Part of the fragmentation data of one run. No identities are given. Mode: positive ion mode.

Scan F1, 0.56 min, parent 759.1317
121.066;300
122.068;35
138.092;240
139.096;16
622.030;999
623.032;182
624.028;24

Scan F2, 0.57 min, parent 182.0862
65.039;81
77.039;149
91.055;999
92.057;62
95.049;249
105.045;52
107.050;283
119.050;152
123.044;85
136.076;78

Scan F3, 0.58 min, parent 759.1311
121.065;343
122.070;24
138.092;225
139.096;32
622.029;999
623.034;152
624.035;21
739.965;14

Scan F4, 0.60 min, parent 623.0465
331.954;75
393.972;191
413.979;115
415.973;113
455.989;153
475.993;182
477.990;368
540.006;999
541.011;131
558.017;305

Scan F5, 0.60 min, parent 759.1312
121.065;297
122.070;27
138.092;213
139.095;22
540.015;17
622.030;999
623.031;152
624.036;17
695.986;13

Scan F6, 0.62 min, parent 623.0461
331.951;82
393.970;182
413.977;119
415.973;129
455.987;162
475.996;216
477.990;362
540.006;999
541.008;130
558.016;304

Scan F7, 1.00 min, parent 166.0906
77.039;212
79.055;98
84.959;43
91.055;141
93.070;58
95.050;63
103.055;999
104.058;74
105.045;71
120.081;416

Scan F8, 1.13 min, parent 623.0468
351.962;70
393.971;154
413.979;104
415.975;115
455.988;140
475.994;198
477.990;295
540.007;999
541.006;115
558.016;347

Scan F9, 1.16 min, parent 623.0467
331.955;61
393.972;213
413.977;116
415.973;127
455.986;168
475.995;172
477.990;360
540.006;999
541.007;134
558.018;384

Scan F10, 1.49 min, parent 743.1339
105.069;157
106.075;20
122.097;172
123.100;18
622.030;999
623.032;193
644.013;53

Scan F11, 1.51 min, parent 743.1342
105.070;133
106.072;42
122.058;30
122.097;353
123.099;32
489.035;21
622.028;999
623.035;126
644.011;125
646.023;25

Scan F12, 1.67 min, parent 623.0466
331.953;77
393.971;179
413.976;85
415.974;141
455.988;180
475.994;242
477.989;372
540.007;999
541.009;135
558.017;342

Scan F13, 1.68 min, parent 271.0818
84.960;68
96.045;150
112.021;77
140.017;999
142.011;72
149.005;66
166.032;145
182.025;38
208.044;52

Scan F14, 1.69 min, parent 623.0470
393.970;230
413.978;129
415.972;163
455.988;172
457.984;82
475.994;188
477.988;410
540.007;999
541.009;123
558.018;368

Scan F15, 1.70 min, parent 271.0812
84.962;23
96.045;117
112.022;34
121.011;29
140.017;999
141.017;88
142.012;32
149.005;81
166.033;171
182.028;24

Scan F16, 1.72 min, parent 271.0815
84.960;13
96.045;115
112.022;19
140.017;999
141.020;98
142.013;43
149.006;38
166.033;145
167.033;18
208.045;17

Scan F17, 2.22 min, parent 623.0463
331.954;79
393.972;158
413.977;111
415.974;149
455.988;263
475.993;249
477.989;418
540.005;999
541.007;127
558.015;338

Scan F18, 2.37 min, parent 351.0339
110.072;56
140.017;999
141.020;102
166.032;162
182.028;69
190.036;62
208.044;215
349.189;40

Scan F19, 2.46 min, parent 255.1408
84.081;152
94.066;203
118.065;134
120.082;201
132.081;316
133.087;313
147.104;154
148.112;999
158.098;141
175.126;166

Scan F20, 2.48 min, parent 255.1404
82.065;140
84.081;177
94.065;289
120.080;157
132.081;130
133.089;242
143.073;206
146.094;217
148.113;999
175.124;111

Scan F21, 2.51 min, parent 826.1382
159.093;31
188.072;305
189.073;26
205.099;161
206.100;42
249.061;43
250.071;21
622.028;999
623.029;169
624.034;35

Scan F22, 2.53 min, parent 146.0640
65.040;122
89.038;207
90.046;174
91.055;999
115.055;250
116.059;53
117.058;643
118.063;196
127.052;56
143.074;59

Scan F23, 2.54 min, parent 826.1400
146.058;21
188.072;190
189.069;17
205.099;224
249.062;49
622.029;999
623.030;135
624.032;23
644.009;19
645.010;16

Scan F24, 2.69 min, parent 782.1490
144.082;999
145.085;79
157.084;15
161.108;287
162.108;19
614.318;11
622.029;207
623.042;27

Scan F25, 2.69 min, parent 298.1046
107.053;52
136.063;999
137.063;118
164.089;68
167.016;125
176.942;62
194.947;67
202.058;51
255.020;61

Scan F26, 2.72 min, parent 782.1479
143.071;17
144.081;999
145.085;124
161.108;342
162.112;35
622.027;212
623.030;27

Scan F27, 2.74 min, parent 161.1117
89.039;159
91.055;523
115.054;960
116.060;264
117.058;753
127.055;162
128.051;151
142.065;172
143.074;999
144.081;626

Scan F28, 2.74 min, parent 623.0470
331.956;92
393.971;172
413.977;80
415.976;128
455.987;158
475.997;211
477.990;365
540.006;999
541.010;162
558.018;290

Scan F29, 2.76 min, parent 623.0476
351.962;95
393.972;116
413.979;115
415.973;87
455.988;193
475.995;252
477.990;404
540.007;999
541.012;100
558.018;379

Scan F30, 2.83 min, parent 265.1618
84.080;35
87.033;34
91.051;49
93.070;33
103.055;335
104.059;42
120.082;999
121.085;147
136.931;43
164.072;35

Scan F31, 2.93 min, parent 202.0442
77.039;42
105.033;53
119.050;29
123.044;999
124.047;93
160.991;227
179.001;176
184.987;32
193.018;35
197.011;106

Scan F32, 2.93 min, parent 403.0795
184.991;92
197.010;86
203.000;442
221.012;999
222.017;219
230.016;82
239.023;729
240.029;146
257.033;460
258.035;109

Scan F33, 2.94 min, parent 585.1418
203.003;89
221.013;423
239.023;819
257.033;999
275.042;219
276.053;91
321.047;94
403.070;369
404.075;132
421.079;341

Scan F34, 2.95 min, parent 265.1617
89.039;186
117.034;926
134.036;114
145.029;999
146.033;89
149.061;300
177.055;607
203.004;98
221.013;91
239.022;149

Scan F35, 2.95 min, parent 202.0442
91.055;70
105.035;86
119.054;74
123.044;999
124.046;100
147.982;62
160.993;193
179.005;181
184.990;85
197.013;222

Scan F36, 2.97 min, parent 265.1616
89.039;298
117.034;711
118.037;76
134.037;127
135.044;56
145.029;999
146.032;101
149.060;280
177.055;451
178.057;88

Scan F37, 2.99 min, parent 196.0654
58.961;52
80.050;628
107.051;156
108.045;999
135.047;119
136.039;178
156.963;73

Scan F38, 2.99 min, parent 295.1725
91.054;743
109.068;75
119.049;347
136.076;999
137.081;110
258.116;48

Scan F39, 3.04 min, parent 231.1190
118.065;191
130.066;255
143.073;999
144.080;166
154.064;95
156.080;332
157.085;174
158.099;520
167.072;174
168.082;291

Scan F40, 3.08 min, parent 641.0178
408.179;348
416.132;359
448.972;427
602.019;999
639.252;449

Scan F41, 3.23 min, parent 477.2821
114.049;178
116.076;239
136.077;999
152.053;211
171.150;477
172.152;189
227.113;191
279.134;314
352.043;250
389.169;197

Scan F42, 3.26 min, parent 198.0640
74.933;73
76.928;79
80.049;214
108.046;473
109.053;999
110.061;74
141.024;167
156.047;86
176.978;59
189.009;58

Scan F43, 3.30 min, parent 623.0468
331.955;98
393.972;194
413.979;133
415.973;112
455.987;138
475.992;196
477.990;431
540.007;999
541.007;125
558.017;324

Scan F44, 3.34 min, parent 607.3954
70.066;81
169.134;268
197.129;795
198.132;86
213.124;999
214.127;111
296.197;894
297.200;172
367.271;115
395.266;234

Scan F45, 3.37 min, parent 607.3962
70.065;74
169.134;250
197.129;704
198.132;97
213.124;999
214.127;92
296.197;873
297.200;147
367.272;125
395.266;200

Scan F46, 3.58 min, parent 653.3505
217.118;810
492.991;864
539.559;823
622.031;999

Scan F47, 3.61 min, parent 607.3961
169.134;122
197.129;552
198.131;76
213.124;999
214.124;97
296.197;736
297.199;177
367.268;138
395.264;369
396.270;102

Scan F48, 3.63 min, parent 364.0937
96.044;32
129.102;29
140.017;999
141.019;109
165.054;326
173.131;31
182.029;45
245.030;30
262.053;26
309.141;27

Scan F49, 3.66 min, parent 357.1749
140.016;722
161.064;975
238.087;831
251.082;879
277.096;915
335.149;758
341.084;722
347.162;698
355.129;794
355.187;999

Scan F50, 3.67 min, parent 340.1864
72.081;636
165.090;594
206.922;512
235.029;636
321.074;999
337.669;710

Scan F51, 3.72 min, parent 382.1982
120.082;999
181.061;809
195.061;746
197.164;999
219.099;772
237.034;784
265.133;822
331.213;733
379.214;759
380.176;746

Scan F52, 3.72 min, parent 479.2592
200.106;328
209.110;318
476.230;696
476.736;999
477.236;756

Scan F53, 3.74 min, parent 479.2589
120.083;934
200.106;963
262.115;452
319.180;636
396.734;339
422.835;345
476.243;827
476.288;416
476.741;999
477.236;565

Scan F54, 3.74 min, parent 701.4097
585.210;179
644.010;999
697.362;270
698.371;440

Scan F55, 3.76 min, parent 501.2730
87.045;200
89.061;283
177.111;266
295.143;198
350.188;200
463.250;198
484.233;206
498.251;999
498.754;379
499.265;192

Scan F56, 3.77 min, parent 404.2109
86.092;612
99.045;802
113.040;513
232.930;585
258.163;531
289.895;684
330.049;522
377.727;522
401.283;513
401.693;999

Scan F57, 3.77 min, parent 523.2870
132.079;495
133.089;567
166.084;751
199.185;472
225.126;559
288.122;543
352.179;559
520.277;999
520.769;759
521.208;615

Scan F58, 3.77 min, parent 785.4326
163.045;999
449.244;775

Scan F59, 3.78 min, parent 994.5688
457.114;56
622.031;59
645.027;57
734.411;94
768.376;999
769.378;296
770.406;59

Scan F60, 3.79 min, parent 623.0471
351.961;76
393.969;172
413.981;92
415.974;120
455.989;126
475.994;193
477.991;355
540.006;999
541.006;102
558.019;226

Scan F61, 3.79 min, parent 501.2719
89.060;200
133.082;154
347.167;149
384.214;171
415.054;154
487.389;154
498.248;999
498.710;159
498.755;525
499.252;364

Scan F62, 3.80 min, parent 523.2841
87.044;127
89.059;155
133.087;309
295.099;132
313.071;132
519.912;150
520.268;715
520.761;999
521.196;132
521.274;360

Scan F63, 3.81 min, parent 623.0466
351.960;80
393.973;193
413.978;119
415.973;127
455.988;160
475.995;173
477.990;361
540.006;999
541.010;162
558.019;305

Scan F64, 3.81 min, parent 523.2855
133.086;125
261.132;200
435.100;172
463.885;113
520.166;141
520.267;999
520.769;881
521.132;113
521.267;508
521.772;200

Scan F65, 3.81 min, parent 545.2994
89.059;279
147.073;250
316.192;447
382.124;208
420.218;276
441.770;208
533.107;201
542.189;204
542.275;999
542.774;422

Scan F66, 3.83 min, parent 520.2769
89.061;999
114.060;460
129.101;506
136.076;454
163.040;545
246.082;473
265.118;381
269.121;506
298.180;427
346.956;440

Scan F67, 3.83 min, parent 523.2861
86.097;208
89.059;306
129.107;160
133.087;266
217.107;207
239.147;156
257.125;138
520.263;999
520.772;496
521.264;375

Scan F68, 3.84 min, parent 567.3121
86.095;184
89.061;158
261.134;158
294.939;140
564.290;999
564.791;715
565.295;421
565.787;142

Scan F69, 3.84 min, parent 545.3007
89.061;191
113.059;108
177.113;130
233.164;112
287.154;144
305.160;162
542.277;999
542.781;782
543.144;106
543.279;131

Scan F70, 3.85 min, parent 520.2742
89.059;287
133.086;786
177.115;356
233.177;166
239.152;232
283.171;265
364.100;292
450.957;166
518.357;166
520.267;999

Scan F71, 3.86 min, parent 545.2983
89.058;120
120.082;57
133.087;101
182.025;48
239.149;53
329.146;67
520.773;50
542.278;999
542.785;563
543.277;302

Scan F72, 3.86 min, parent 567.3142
89.060;444
133.087;895
187.109;958
239.148;867
372.213;590
437.229;451
564.290;916
564.798;500
565.294;999
565.783;583

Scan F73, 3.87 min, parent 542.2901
89.059;437
120.087;378
133.087;999
177.114;587
188.104;385
217.121;627
277.099;378
333.044;378
479.217;437
540.014;450

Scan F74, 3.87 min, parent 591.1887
175.094;45
199.103;31
349.148;31
379.166;35
398.777;34
446.240;31
492.241;50
499.494;34
589.235;34
589.314;999

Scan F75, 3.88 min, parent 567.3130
89.060;207
101.072;149
133.089;345
177.114;142
339.169;700
452.248;199
564.285;999
564.793;976
565.295;607
565.797;226

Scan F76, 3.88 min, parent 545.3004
87.045;233
89.060;358
111.045;170
133.087;999
155.071;281
287.156;257
346.077;271
542.274;918
542.779;383
543.280;196

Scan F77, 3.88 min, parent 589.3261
89.061;313
133.085;206
239.146;150
255.147;168
481.271;164
565.123;157
586.299;999
586.801;440
587.141;173
587.320;316

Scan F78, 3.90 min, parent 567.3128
89.060;142
133.085;151
237.121;110
287.152;142
339.166;123
349.182;122
564.289;999
564.793;648
565.295;314
565.795;160

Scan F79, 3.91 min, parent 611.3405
89.060;218
177.111;93
237.126;83
310.126;78
487.875;88
577.626;81
608.318;999
608.818;404
609.239;86
609.318;282

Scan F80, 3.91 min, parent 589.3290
89.060;183
133.087;875
134.089;130
175.097;106
177.111;176
195.121;123
239.152;130
586.302;999
586.805;296
587.307;143

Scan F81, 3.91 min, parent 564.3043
89.059;477
133.087;999
177.111;540
243.122;411
283.147;272
349.188;294
375.205;283
406.170;250
542.810;250
562.171;316

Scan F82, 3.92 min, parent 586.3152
89.059;999
113.059;263
133.087;964
147.044;248
199.097;295
217.103;257
261.127;403
283.171;330
349.189;289
578.316;257

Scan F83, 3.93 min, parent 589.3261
89.061;74
133.087;159
177.116;80
239.151;48
362.175;64
578.819;48
586.303;999
586.804;469
587.305;208
587.812;71

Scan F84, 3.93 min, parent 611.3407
89.060;291
133.085;675
177.112;465
283.169;245
303.087;999
327.202;358
331.177;263
608.318;467
608.815;320
609.318;449

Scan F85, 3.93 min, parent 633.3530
133.087;76
137.061;90
173.129;79
349.195;89
437.239;98
519.670;74
591.296;77
630.327;999
630.830;504
631.327;266

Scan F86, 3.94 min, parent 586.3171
89.060;596
133.085;999
217.107;267
218.117;264
261.129;481
305.160;410
554.227;240
558.009;430
578.318;254
582.208;244

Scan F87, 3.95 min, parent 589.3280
89.060;999
111.044;136
133.087;909
155.068;197
177.113;327
239.147;118
243.122;157
283.176;113
586.303;738
586.801;343

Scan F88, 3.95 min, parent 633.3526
89.060;133
133.086;318
177.113;155
371.228;100
393.212;97
622.030;106
630.331;999
630.832;622
631.325;280
631.835;169

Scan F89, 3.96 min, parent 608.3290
87.045;209
89.060;652
133.086;999
157.133;224
177.114;605
305.157;402
349.180;203
481.266;232
525.286;253
600.840;256

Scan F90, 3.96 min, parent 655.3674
218.080;137
305.161;165
350.182;124
378.208;135
608.283;222
633.818;122
649.517;154
652.345;999
652.849;586
653.339;223

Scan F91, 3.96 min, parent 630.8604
89.058;552
133.086;999
177.115;230
283.170;268
415.264;313
497.312;524
498.302;249
622.349;345
628.409;354
629.232;284

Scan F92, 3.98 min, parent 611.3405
89.061;236
133.087;540
177.113;307
261.132;132
287.152;120
349.185;108
608.313;999
608.819;635
609.314;537
609.818;192

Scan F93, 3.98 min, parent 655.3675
133.087;856
177.115;174
261.130;168
305.159;195
349.181;174
393.214;215
652.344;972
652.848;999
653.343;576
653.861;186

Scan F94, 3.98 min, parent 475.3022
70.066;183
120.081;475
219.149;278
229.156;999
230.157;340
244.094;69
246.122;55

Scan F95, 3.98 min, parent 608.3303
87.045;195
89.060;525
133.086;999
177.112;442
228.127;198
261.131;120
287.150;125
327.210;168
349.188;155
375.200;125

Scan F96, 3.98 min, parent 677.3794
585.297;229
622.050;185
630.301;212
641.821;201
664.626;163
674.355;999
674.861;740
675.349;158

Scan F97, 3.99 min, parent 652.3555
89.060;460
111.046;330
133.089;999
177.111;515
239.149;569
481.257;510
622.022;310
642.218;285

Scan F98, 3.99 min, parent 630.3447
89.059;520
133.085;999
134.088;285
177.115;301
217.102;163
305.157;231
333.886;168
481.280;305
552.291;163
622.338;255

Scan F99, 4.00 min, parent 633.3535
89.060;232
133.087;212
177.112;47
221.140;51
331.175;56
622.844;52
630.330;999
630.831;523
631.333;243
631.838;165

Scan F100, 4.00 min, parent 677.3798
89.059;209
133.091;132
375.200;102
393.214;114
611.824;120
633.344;117
666.884;102
674.354;999
674.864;738
675.362;245

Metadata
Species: Homo sapiens
Mass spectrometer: maXis
Preparation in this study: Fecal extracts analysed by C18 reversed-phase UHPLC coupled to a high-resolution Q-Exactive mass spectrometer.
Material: feces
Clinical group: Crohn's disease
Title: IBD Severity Part 2 Human Samples
